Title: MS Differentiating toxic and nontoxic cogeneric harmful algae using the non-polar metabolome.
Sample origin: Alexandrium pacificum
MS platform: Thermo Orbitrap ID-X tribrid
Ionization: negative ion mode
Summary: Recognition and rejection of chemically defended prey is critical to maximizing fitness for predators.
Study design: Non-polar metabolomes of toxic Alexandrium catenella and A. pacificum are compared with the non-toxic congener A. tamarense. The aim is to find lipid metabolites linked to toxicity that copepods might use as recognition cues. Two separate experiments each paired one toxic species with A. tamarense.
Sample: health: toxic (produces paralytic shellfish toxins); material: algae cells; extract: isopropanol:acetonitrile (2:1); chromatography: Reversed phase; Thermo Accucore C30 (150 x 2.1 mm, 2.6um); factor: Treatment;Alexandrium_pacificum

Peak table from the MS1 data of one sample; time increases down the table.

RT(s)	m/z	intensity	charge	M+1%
305	621.582	3.7e5	-	-
305	248.961	2.8e5	-	-
305	607.603	1.2e5	-	-
306	677.584	3.3e5	1	55
306	605.587	3.0e5	1	44
306	767.579	1.2e5	-	-
306	698.540	1.2e5	-	-
307	1005.683	5.6e5	1	71
307	801.565	5.1e5	1	49
307	771.484	4.6e5	1	52
307	818.592	1.9e5	1	57
307	787.558	1.8e5	1	48
307	636.601	1.6e5	-	-
307	703.599	3.6e5	1	42
307	1186.815	1.4e5	1	72
307	465.018	1.1e5	-	-
308	1173.292	5.4e5	1	108
308	639.484	3.0e5	1	45
308	729.512	4.6e5	1	44
308	844.607	3.1e5	1	50
308	728.516	1.4e5	-	-
308	419.032	1.2e5	-	-
309	789.625	2.1e5	1	56
309	1035.643	1.2e5	1	54
309	779.652	4.3e5	1	46
309	241.011	1.3e5	-	-
310	1080.698	1.4e5	-	-
310	774.465	4.0e5	1	50
310	728.475	2.6e5	1	50
310	1067.627	2.1e5	1	48
311	805.668	5.1e5	1	60
311	811.552	1.1e5	1	54
312	939.673	2.1e5	1	79
312	855.559	1.9e5	1	33
312	276.992	1.3e5	-	-
312	628.468	1.2e5	-	-
312	653.480	3.3e5	1	48
312	341.004	1.7e5	-	-
312	695.452	1.4e5	-	-
312	473.005	1.2e5	-	-
313	1227.670	4.9e5	1	70
313	831.572	1.5e5	1	42
313	613.331	1.4e5	2	85
313	800.481	1.1e5	-	-
313	627.465	3.2e5	-	-
313	853.554	2.2e5	1	60
313	753.555	1.7e5	1	49
313	511.485	1.1e5	-	-
313	1436.165	1.1e5	1	80
314	785.566	7.3e5	1	48
314	695.503	4.5e5	1	42
314	649.514	3.0e5	1	52
314	686.503	2.9e5	1	39
314	584.525	2.4e5	1	33
314	749.534	2.1e5	1	39
314	642.531	5.8e5	1	40
314	845.630	1.9e5	-	-
314	971.678	1.5e5	1	59
314	577.520	1.2e5	1	33
315	665.500	6.9e5	1	39
315	1066.655	6.4e5	1	67
315	571.497	3.1e5	1	36
315	705.640	1.6e5	1	37
315	800.553	1.4e5	-	-
315	1253.974	6.5e5	1	94
315	1279.973	3.0e5	1	88
315	1252.977	2.4e5	-	-
315	970.526	2.0e5	-	-
315	625.460	1.9e5	-	-
315	1035.643	1.7e5	1	61
315	1225.981	1.4e5	-	-
315	667.515	1.3e5	-	-
315	993.647	1.3e5	-	-
315	791.641	1.1e5	1	61
316	746.487	2.0e5	-	-
316	1626.108	1.6e5	1	114
317	736.534	7.1e5	1	49
317	658.518	5.5e5	1	46
317	855.636	3.4e5	1	60
317	1490.058	2.8e5	1	78
317	858.548	2.4e5	1	52
317	622.541	1.7e5	-	-
317	685.537	1.5e5	1	42
317	255.233	1.4e5	-	-
317	563.504	1.1e5	-	-
317	846.634	1.1e5	-	-
317	1542.023	1.3e5	1	100
317	793.474	1.3e5	-	-
318	1577.079	4.9e5	1	126
318	1699.093	1.8e5	1	152
318	628.552	1.4e5	1	58
318	1837.065	2.7e5	1	70
318	1089.504	1.9e5	-	-
318	173.435	1.9e5	-	-
319	1067.507	6.7e5	1	82
319	943.501	5.4e5	1	66
319	1836.063	1.3e5	-	-
319	1570.037	1.7e5	1	96
320	801.565	2.0e5	1	57
320	664.309	2.0e5	-	-
